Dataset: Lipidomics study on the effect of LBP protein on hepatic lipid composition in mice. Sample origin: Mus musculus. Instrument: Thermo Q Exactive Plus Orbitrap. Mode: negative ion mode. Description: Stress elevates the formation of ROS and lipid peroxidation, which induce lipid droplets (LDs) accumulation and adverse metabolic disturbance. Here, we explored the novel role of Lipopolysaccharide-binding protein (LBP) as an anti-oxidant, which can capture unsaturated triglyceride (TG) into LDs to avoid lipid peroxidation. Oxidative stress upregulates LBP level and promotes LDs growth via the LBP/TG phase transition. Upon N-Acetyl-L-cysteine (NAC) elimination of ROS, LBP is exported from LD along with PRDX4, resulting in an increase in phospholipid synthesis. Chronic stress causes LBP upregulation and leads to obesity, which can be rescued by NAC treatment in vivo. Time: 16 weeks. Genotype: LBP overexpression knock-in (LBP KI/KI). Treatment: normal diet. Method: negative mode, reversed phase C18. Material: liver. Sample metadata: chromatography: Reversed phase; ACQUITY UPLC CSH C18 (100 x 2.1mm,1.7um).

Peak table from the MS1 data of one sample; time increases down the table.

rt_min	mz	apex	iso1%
19.85	278.8275	5.1e4	-
19.85	327.9533	5.0e4	-
19.85	485.8142	5.0e4	-
19.90	396.9581	4.7e4	-
19.92	544.1811	1.3e5	-
19.92	313.8224	6.0e4	-
19.92	355.9355	5.6e4	-
19.94	225.8955	3.1e5	-
19.94	214.9527	5.3e4	-
19.94	233.9129	4.3e4	-
19.99	215.8666	2.6e5	-
19.99	401.1202	1.1e5	-
19.99	323.8510	5.7e4	-
19.99	361.8700	5.6e4	-
19.99	231.1220	4.5e4	-
20.01	333.1332	3.4e5	-
20.01	241.9446	1.6e5	-
20.01	513.3761	4.3e4	-
20.03	399.8698	6.5e4	-
20.03	378.7946	6.3e4	-
20.05	271.9194	9.3e4	-
20.05	536.2439	5.0e4	-
20.08	375.7112	7.8e4	-
20.08	299.7703	6.4e4	-
20.08	214.9922	5.5e4	-
20.08	312.8683	5.3e4	-
20.08	242.8962	4.9e4	-
20.10	431.8535	4.2e4	-
20.12	313.2000	5.7e4	-
20.12	1090.2999	4.4e4	-
20.15	317.0796	1.0e5	-
20.17	554.2100	6.6e4	-
20.19	334.1365	6.2e4	-
20.19	483.8208	5.7e4	-
20.19	459.0785	5.4e4	-
20.19	544.9628	5.2e4	-
20.19	257.2104	4.7e4	-
20.24	232.9295	1.2e5	-
20.24	208.9529	1.0e5	-
20.24	221.9009	8.1e4	-
20.24	289.8884	7.8e4	-
20.24	288.8566	6.4e4	-
20.24	488.8252	5.3e4	-
20.24	327.2519	4.3e4	-
20.26	359.8728	1.1e5	-
20.26	347.8465	5.9e4	-
20.28	390.8673	1.7e5	-
20.28	286.8596	6.7e4	-
20.28	300.9178	6.6e4	-
20.28	415.8336	6.4e4	-
20.28	517.7970	5.2e4	-
20.28	377.7081	5.0e4	-
20.28	230.8979	4.6e4	-
20.30	357.8755	2.9e5	-
20.30	429.8569	1.3e5	-
20.30	298.8853	1.2e5	-
20.30	388.8235	9.2e4	-
20.30	366.8723	7.5e4	-
20.30	416.8441	7.4e4	-
20.30	384.8942	7.2e4	-
20.30	417.8308	5.7e4	-
20.30	456.8106	4.8e4	-
20.30	318.9350	4.3e4	-
20.33	208.0633	1.9e5	-
20.33	469.1071	7.9e4	-
20.33	379.0802	7.3e4	-
20.33	492.8180	6.5e4	-
20.33	563.8345	5.9e4	-
20.33	1092.2987	5.5e4	-
20.33	551.8082	5.5e4	-
20.33	537.0940	5.3e4	-
20.33	415.1067	5.3e4	-
20.33	308.8678	5.2e4	-
20.33	369.9044	5.1e4	-
20.33	554.8364	4.7e4	-
20.33	424.8307	4.5e4	-
20.33	405.0779	4.5e4	-
20.35	371.8985	2.8e5	11
20.35	425.8626	2.2e5	14
20.35	377.0832	2.0e5	-
20.35	493.8497	1.8e5	-
20.35	296.8882	1.7e5	-
20.35	432.8627	1.5e5	-
20.35	364.8754	1.2e5	-
20.35	434.8594	8.9e4	-
20.35	218.9816	8.4e4	-
20.35	228.9011	7.8e4	-
20.35	495.8469	7.2e4	-
20.35	459.8813	6.7e4	-
20.35	276.0504	6.4e4	-
20.35	496.7517	6.0e4	-
20.35	381.9561	5.9e4	-
20.35	299.0000	5.4e4	-
20.35	391.8942	5.3e4	-
20.35	493.2391	5.2e4	-
20.35	422.8337	4.4e4	-
20.35	558.8080	4.3e4	-
20.37	376.9008	1.7e5	-
20.37	341.1067	1.3e5	-
20.37	502.8469	1.2e5	-
20.37	629.8243	9.3e4	-
20.37	570.8342	8.6e4	-
20.37	697.8107	7.2e4	-
20.37	385.9503	6.8e4	-
20.37	497.8439	6.6e4	-
20.37	565.8311	5.7e4	-
20.37	323.9070	5.7e4	-
20.39	238.9299	3.4e5	-
20.39	568.8370	1.8e5	-
20.39	500.8494	1.7e5	-
20.39	561.8376	1.4e5	-
20.39	526.8504	1.3e5	-
20.39	636.8243	1.2e5	-
20.39	458.8642	8.7e4	-
20.39	527.8684	8.1e4	-
20.39	453.9380	7.5e4	-
20.39	396.8486	6.3e4	-
20.39	270.7990	6.0e4	-
20.39	631.8224	5.1e4	-
20.39	324.8668	4.9e4	-
20.39	652.8004	4.6e4	-
20.39	217.9964	4.4e4	-
20.39	455.8602	4.2e4	-
20.42	586.6857	2.2e5	-
20.42	587.6872	1.9e5	-
20.42	466.8390	1.1e5	-
20.42	362.7339	1.1e5	-
20.42	392.8540	9.5e4	-
20.42	606.8437	8.0e4	-
20.42	364.7307	7.6e4	-
20.42	330.8651	7.4e4	-
20.42	366.7296	5.1e4	-
20.42	391.8687	4.9e4	-
20.42	409.0937	4.9e4	-
20.44	402.8823	3.1e5	-
20.44	404.8791	1.6e5	26
20.44	333.9359	1.4e5	-
20.44	534.8259	1.2e5	-
20.44	470.8695	1.2e5	-
20.44	240.9270	1.1e5	-
20.44	394.8505	1.0e5	-
20.44	538.8564	9.0e4	-
20.44	552.8180	8.3e4	-
20.44	840.7824	8.0e4	-
20.44	443.8625	7.9e4	-
20.44	772.7972	7.9e4	-
20.44	484.8310	7.3e4	-
20.44	620.8057	7.3e4	-
20.44	519.8520	7.1e4	-
20.44	472.8662	7.0e4	-
20.44	670.8014	6.6e4	-
20.44	676.8278	6.1e4	-
20.44	365.9095	5.7e4	-
20.44	528.8489	5.4e4	-
20.44	433.8967	5.1e4	-
20.44	326.8636	4.9e4	-
20.44	579.2383	4.8e4	-
20.44	688.7923	4.7e4	-
20.44	480.8368	4.3e4	-
20.46	387.1120	4.0e5	17
20.46	571.8657	3.8e5	16
20.46	507.8727	3.1e5	-
20.46	455.0992	2.4e5	17
20.46	308.9140	2.0e5	-
20.46	643.8475	1.8e5	-
20.46	775.8271	1.7e5	-
20.46	523.0861	1.6e5	-
20.46	469.0180	1.5e5	-
20.46	469.9107	1.3e5	-
20.46	401.9230	1.3e5	-
20.46	412.8496	1.2e5	-
20.46	704.8109	1.0e5	-
20.46	334.8955	9.6e4	-
20.46	640.8575	7.6e4	-
20.46	655.8269	7.6e4	-
20.46	638.8217	7.0e4	-
20.46	765.7980	6.9e4	-
20.46	265.9489	6.9e4	-
20.46	674.8299	5.7e4	-
20.46	540.8538	5.7e4	-
20.46	756.7791	5.7e4	-
20.46	336.8923	5.7e4	-
20.46	596.8372	5.3e4	-
20.46	322.8914	4.4e4	-
20.49	575.8604	2.0e5	-
20.49	605.8854	1.3e5	-
20.49	301.5440	1.1e5	-
20.49	398.8522	1.1e5	-
20.49	602.8138	9.8e4	-
20.49	706.8087	9.2e4	-
20.49	451.8651	7.4e4	-
20.49	511.8493	7.0e4	-
20.49	731.8259	6.0e4	-
20.49	579.8383	5.9e4	-
20.49	248.9512	5.4e4	-
20.49	215.0236	5.1e4	-
20.49	595.8557	4.7e4	-
20.51	452.8819	6.2e4	-
20.51	375.8756	6.0e4	-
20.51	774.7964	5.4e4	-
20.51	201.1477	4.3e4	-
20.51	553.8712	4.2e4	-
20.53	648.8505	1.9e5	-
20.53	611.8580	1.1e5	-
20.53	915.7960	6.8e4	-
20.53	908.7707	5.3e4	-
20.53	569.8462	5.1e4	-
20.53	632.9208	4.3e4	-
20.56	782.8272	3.6e5	15
20.56	639.8531	3.1e5	-
20.56	716.8378	1.9e5	-
20.56	711.8344	1.6e5	-
20.56	386.9372	1.4e5	-
20.56	747.8325	1.2e5	-
20.56	475.8835	1.2e5	-
20.56	679.8451	1.1e5	-
20.56	543.8704	9.5e4	-
20.56	980.7753	8.9e4	-
20.56	838.7832	7.5e4	-
20.56	538.8793	7.3e4	-
20.56	997.8214	6.2e4	-
20.56	663.8431	4.7e4	-
20.56	505.8789	4.7e4	-
20.56	669.8073	4.3e4	-
20.58	317.9491	2.9e5	-
20.58	850.8144	2.1e5	-
20.58	590.8988	1.8e5	-
20.58	779.8215	1.1e5	-
20.58	843.8132	1.1e5	-
20.58	719.8548	1.1e5	68
20.58	986.7883	1.1e5	-
20.58	436.8752	1.0e5	-
20.58	855.8282	8.2e4	-
20.58	761.8379	6.4e4	-
20.58	231.0028	4.7e4	-
20.60	707.8401	2.6e5	-
20.60	944.8039	2.1e5	-
20.60	1064.8050	2.0e5	-
20.60	918.8015	2.0e5	-
20.60	537.8983	1.3e5	-
20.60	758.8623	1.3e5	-
20.60	834.8393	8.9e4	-
20.60	883.8052	8.6e4	-
20.60	920.8011	7.5e4	-
20.60	1058.7861	7.2e4	-
20.60	830.8264	7.0e4	-
20.60	250.9629	6.7e4	-
20.60	568.8988	5.5e4	-
20.60	383.8782	4.8e4	-
20.60	500.9118	4.2e4	-
20.62	996.8186	3.1e5	-
20.62	730.8203	2.1e5	-
20.62	1132.7899	1.2e5	-
20.62	673.8672	1.1e5	-
20.62	844.7990	1.0e5	-
20.62	1080.7782	9.2e4	-
20.62	838.8472	7.8e4	-
20.62	1200.7790	7.2e4	-
20.62	694.8563	6.5e4	-
20.62	738.7871	6.1e4	-
20.62	564.9334	6.1e4	-
20.62	681.8435	6.0e4	-
20.62	636.8862	5.7e4	-
20.62	960.7811	5.3e4	-
20.62	868.7893	5.1e4	-
20.65	876.8170	3.1e5	-
20.65	798.8083	2.3e5	20
20.65	934.7845	1.7e5	-
20.65	990.8007	1.5e5	-
20.65	770.8607	1.4e5	-
20.65	1002.7700	1.4e5	-
20.65	912.7868	1.1e5	-
20.65	690.8752	1.0e5	-
20.65	826.8486	9.6e4	-
20.65	364.9358	8.5e4	-
20.65	886.7728	8.4e4	-
20.65	814.7836	8.0e4	-
20.65	698.8638	7.8e4	-
20.65	911.8005	7.7e4	-
20.65	1070.7568	7.6e4	-
20.65	1138.7475	7.3e4	-
20.65	674.8567	7.1e4	-
20.65	732.8560	7.0e4	-
20.65	721.8597	6.8e4	-
20.65	343.9924	6.1e4	-
20.65	496.9462	5.9e4	-
20.65	778.8100	4.9e4	-
20.67	802.8121	3.6e5	23
20.67	786.8386	3.6e5	30
20.67	498.9127	3.1e5	-
20.67	854.8258	3.1e5	-
20.67	254.9151	2.9e5	-
20.67	594.8506	2.0e5	-
20.67	922.8127	1.8e5	-
20.67	702.8741	1.8e5	31
20.67	1012.7924	1.2e5	-
20.67	318.9500	1.1e5	-
20.67	1006.7738	1.1e5	-
20.67	847.8076	1.0e5	-
20.67	583.8811	9.8e4	-
20.67	756.8174	9.6e4	-
20.67	882.7707	9.5e4	-
20.67	852.8140	9.4e4	-
20.67	735.8297	9.2e4	-
20.67	606.8685	9.0e4	-
20.67	815.8193	8.9e4	-
20.67	896.8106	8.7e4	-
20.67	1054.7780	7.3e4	-
20.67	635.8894	6.5e4	-
20.67	214.9513	5.9e4	-
20.67	746.7965	5.7e4	-
20.67	789.8483	5.4e4	-
20.67	744.8605	5.4e4	-
20.67	676.8735	5.1e4	-
20.67	894.8376	4.9e4	-
20.69	400.9066	3.7e5	-
20.69	332.9197	2.4e5	-
20.69	662.8374	2.3e5	-
20.69	526.8653	2.1e5	-
20.69	938.7872	1.7e5	-
20.69	760.8369	1.4e5	-
20.69	828.8235	1.1e5	-
20.69	824.8058	1.1e5	-
20.69	766.8502	9.2e4	-
20.69	567.9019	9.2e4	-
20.69	667.8414	8.4e4	-
20.69	831.8281	8.1e4	-
20.69	916.7932	7.6e4	-
20.69	932.7685	7.2e4	-
20.69	540.9004	6.8e4	-
20.69	964.7980	6.8e4	-
20.69	763.8417	6.7e4	-
20.69	520.8322	6.1e4	-
20.69	214.9924	5.3e4	-
20.69	664.8230	5.1e4	-
20.69	678.8104	5.0e4	-
20.69	1000.7619	4.7e4	-
20.69	630.8815	4.6e4	-
20.69	432.9232	4.5e4	-
20.71	866.7958	1.9e5	-
20.71	776.8120	1.1e5	-
20.71	892.7929	8.1e4	-
20.71	950.7604	7.9e4	-
20.71	770.7955	7.7e4	-
20.71	327.9039	6.3e4	-
20.71	295.9527	5.9e4	-
20.71	428.9591	5.5e4	-
20.74	458.8773	2.5e5	-
20.74	870.7990	2.4e5	32
20.74	692.8507	1.3e5	-
20.74	640.8363	1.3e5	-
20.74	796.7942	1.1e5	-
20.74	688.8304	9.3e4	-
20.74	499.9142	7.7e4	-
20.74	848.8075	7.5e4	-
20.74	587.8403	7.3e4	-
20.74	296.9488	7.1e4	-
20.74	736.8274	6.8e4	-
20.74	537.8820	6.8e4	-
20.74	696.8570	6.2e4	-
20.74	1012.7303	4.2e4	-
20.76	430.9254	2.8e5	26
20.76	634.8871	2.7e5	-
20.76	566.9000	2.5e5	-
20.76	390.8893	2.2e5	-
20.76	322.9019	2.2e5	-
20.76	384.8592	1.6e5	-
20.76	682.8109	1.4e5	-
20.76	708.8242	1.2e5	-
20.76	552.8548	1.1e5	-
20.76	818.7862	9.5e4	-
20.76	336.9393	9.3e4	-
20.76	724.7997	9.3e4	-
20.76	620.8429	9.2e4	-
20.76	944.7454	8.4e4	-
20.76	928.7648	8.2e4	-
20.76	954.7628	7.4e4	-
20.76	812.7692	6.6e4	-
20.76	484.8677	6.6e4	-
20.76	215.0236	6.3e4	-
20.76	980.7764	6.2e4	-
20.76	542.8368	5.6e4	-
20.76	205.0236	5.0e4	-
20.76	360.9718	4.5e4	-
20.78	410.8622	1.3e5	-
20.78	393.8914	1.1e5	-
20.78	556.8764	1.0e5	-
20.78	546.8363	9.4e4	-
20.78	792.7902	9.4e4	-
20.78	996.7570	8.8e4	-
20.78	264.9326	8.6e4	-
20.78	808.7660	8.5e4	-
20.78	386.8569	7.4e4	-
20.78	411.8784	5.9e4	-
20.78	228.9619	5.8e4	-
20.78	324.9060	4.8e4	-
20.78	890.7914	4.8e4	-
20.78	764.8440	4.6e4	-
20.78	822.8081	4.3e4	-
20.78	663.8395	4.2e4	-
